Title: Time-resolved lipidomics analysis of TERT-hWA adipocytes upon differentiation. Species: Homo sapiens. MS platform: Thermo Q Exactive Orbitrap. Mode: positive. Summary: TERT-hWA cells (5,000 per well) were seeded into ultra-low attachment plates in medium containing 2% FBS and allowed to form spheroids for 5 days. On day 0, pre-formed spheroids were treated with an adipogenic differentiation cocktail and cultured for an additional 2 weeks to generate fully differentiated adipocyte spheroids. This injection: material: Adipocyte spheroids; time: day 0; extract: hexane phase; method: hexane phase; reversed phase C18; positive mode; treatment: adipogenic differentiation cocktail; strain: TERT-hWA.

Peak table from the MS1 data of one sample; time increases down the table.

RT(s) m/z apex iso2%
306 406.330 1.7e5 -
306 384.348 1.6e5 -
306 429.406 1.6e5 -
306 798.587 1.1e5 -
306 700.558 1.1e5 -
306 406.352 6.4e4 -
306 392.337 6.0e4 -
306 271.227 5.2e4 -
306 516.427 4.2e4 -
306 955.498 3.8e4 -
306 496.827 3.6e4 -
309 399.251 1.4e5 -
309 465.299 8.0e4 -
309 927.503 5.5e4 -
309 384.208 4.2e4 -
309 911.529 3.6e4 -
309 906.574 3.5e4 -
309 310.223 3.4e4 -
311 474.359 1.7e5 -
311 340.394 1.3e5 -
311 656.532 1.1e5 -
311 366.242 8.3e4 -
311 681.496 6.9e4 -
311 343.285 6.1e4 -
311 400.379 3.7e4 -
311 276.217 3.7e4 -
314 339.287 1.8e5 -
314 365.267 1.3e5 -
314 355.227 1.2e5 -
314 444.324 9.3e4 -
314 412.416 5.3e4 -
314 674.774 4.4e4 -
317 612.505 1.3e5 -
317 657.227 9.9e4 -
317 659.482 8.1e4 -
317 402.825 7.0e4 -
317 399.266 6.7e4 -
317 403.362 6.0e4 -
317 298.311 3.7e4 -
317 285.131 2.7e4 -
319 656.227 1.4e5 -
319 615.456 9.3e4 -
319 357.300 8.4e4 -
319 353.342 5.5e4 -
319 271.116 4.1e4 -
319 286.274 3.8e4 -
319 554.786 3.3e4 -
322 358.251 2.2e5 -
322 568.479 1.5e5 -
322 379.282 9.0e4 -
322 637.469 8.2e4 -
322 398.400 6.2e4 -
322 421.889 3.2e4 -
322 395.304 2.7e4 -
325 593.443 1.0e5 -
325 488.375 8.7e4 -
325 362.327 5.3e4 -
325 390.249 3.4e4 -
325 414.868 3.4e4 -
325 708.821 3.3e4 -
325 373.070 3.3e4 -
325 360.239 2.7e4 -
327 310.311 1.8e5 -
327 309.204 3.6e4 -
330 413.304 1.5e5 -
330 524.452 1.4e5 -
330 571.429 8.1e4 -
330 312.253 4.4e4 -
333 331.203 4.5e4 -
333 327.382 2.8e4 -
335 426.842 1.4e5 -
335 480.426 1.4e5 -
335 527.404 8.7e4 -
335 644.496 6.3e4 -
335 348.311 6.3e4 -
335 334.837 4.9e4 -
335 420.405 4.5e4 -
335 444.287 4.4e4 -
335 262.253 3.1e4 -
338 481.254 2.1e5 -
338 871.562 1.5e5 -
338 375.347 1.2e5 -
338 549.417 9.5e4 -
338 382.332 6.6e4 -
338 292.864 6.5e4 -
338 502.411 5.5e4 -
338 462.147 5.3e4 -
338 691.418 5.3e4 -
338 672.527 5.0e4 -
338 457.331 4.8e4 -
338 776.807 3.6e4 -
341 358.854 1.5e5 -
341 524.395 1.3e5 -
341 413.290 1.2e5 -
341 494.830 1.1e5 -
341 470.813 7.0e4 -
341 371.102 6.9e4 -
341 474.379 6.8e4 -
341 505.391 6.6e4 -
341 449.338 6.3e4 -
341 367.358 4.9e4 -
341 479.336 4.3e4 -
341 310.223 4.3e4 -
341 420.260 4.0e4 -
341 306.191 3.7e4 -
341 319.285 3.3e4 -
344 436.400 2.1e5 -
344 420.369 1.2e5 -
344 331.226 1.1e5 -
344 532.392 9.1e4 -
344 359.254 6.0e4 -
344 352.233 5.5e4 -
344 376.233 4.3e4 -
344 702.537 4.2e4 -
344 406.244 3.7e4 -
344 554.785 3.0e4 -
346 560.424 2.2e5 -
346 400.828 7.6e4 -
346 464.395 4.4e4 -
349 301.237 2.3e5 -
349 434.324 1.8e5 -
349 851.593 1.7e5 -
349 441.336 1.1e5 -
349 295.227 6.4e4 -
349 740.766 6.0e4 -
349 552.789 6.0e4 -
349 484.801 6.0e4 -
349 698.793 5.6e4 -
349 461.309 5.5e4 -
349 418.810 5.1e4 -
349 269.175 4.9e4 -
349 424.898 4.1e4 -
352 811.606 6.5e4 -
352 332.840 4.6e4 -
352 620.776 4.6e4 -
352 293.196 4.3e4 -
354 401.341 1.8e5 -
354 405.301 1.8e5 -
354 290.867 1.7e5 -
354 567.322 1.6e5 -
354 331.321 5.6e4 -
357 427.283 1.2e5 -
357 468.816 7.4e4 -
357 379.282 4.6e4 -
357 547.412 3.9e4 -
360 484.379 1.5e5 -
360 513.418 6.8e4 -
360 583.296 5.0e4 -
360 472.489 3.7e4 -
360 336.238 3.3e4 -
360 253.143 3.1e4 -
363 312.253 4.6e4 -
363 376.342 4.4e4 -
363 276.181 4.0e4 -
363 367.227 3.9e4 -
363 521.119 3.9e4 -
363 688.764 3.4e4 -
363 262.253 3.1e4 -
365 497.259 2.0e5 -
365 490.346 1.2e5 -
365 546.408 1.1e5 -
365 518.376 8.6e4 -
365 522.312 8.1e4 -
365 478.411 7.7e4 -
365 376.379 4.9e4 -
365 298.311 4.2e4 -
365 533.397 3.1e4 -
365 332.916 2.7e4 -
368 519.361 1.5e5 -
368 955.571 1.1e5 -
368 563.822 3.4e4 -
368 348.990 3.1e4 -
371 574.390 2.1e5 -
371 360.851 6.0e4 -
371 776.807 3.0e4 -
371 330.301 2.9e4 -
371 377.327 2.7e4 -
373 730.246 1.1e5 -
373 364.358 1.1e5 -
373 507.369 3.7e4 -
373 428.411 3.7e4 -
373 536.453 3.6e4 -
376 983.566 2.3e5 30
376 392.260 1.5e5 -
376 967.592 1.1e5 -
376 406.244 3.0e4 -
376 808.753 2.9e4 -
379 962.636 1.6e5 -
379 990.669 6.1e4 -
379 317.886 3.1e4 -
381 831.576 9.6e4 -
381 390.249 4.0e4 -
381 294.264 3.3e4 -
381 349.061 3.0e4 -
384 521.270 1.3e5 -
384 622.390 7.0e4 -
384 482.325 6.0e4 -
384 318.228 5.6e4 -
384 640.537 5.1e4 -
384 762.821 3.1e4 -
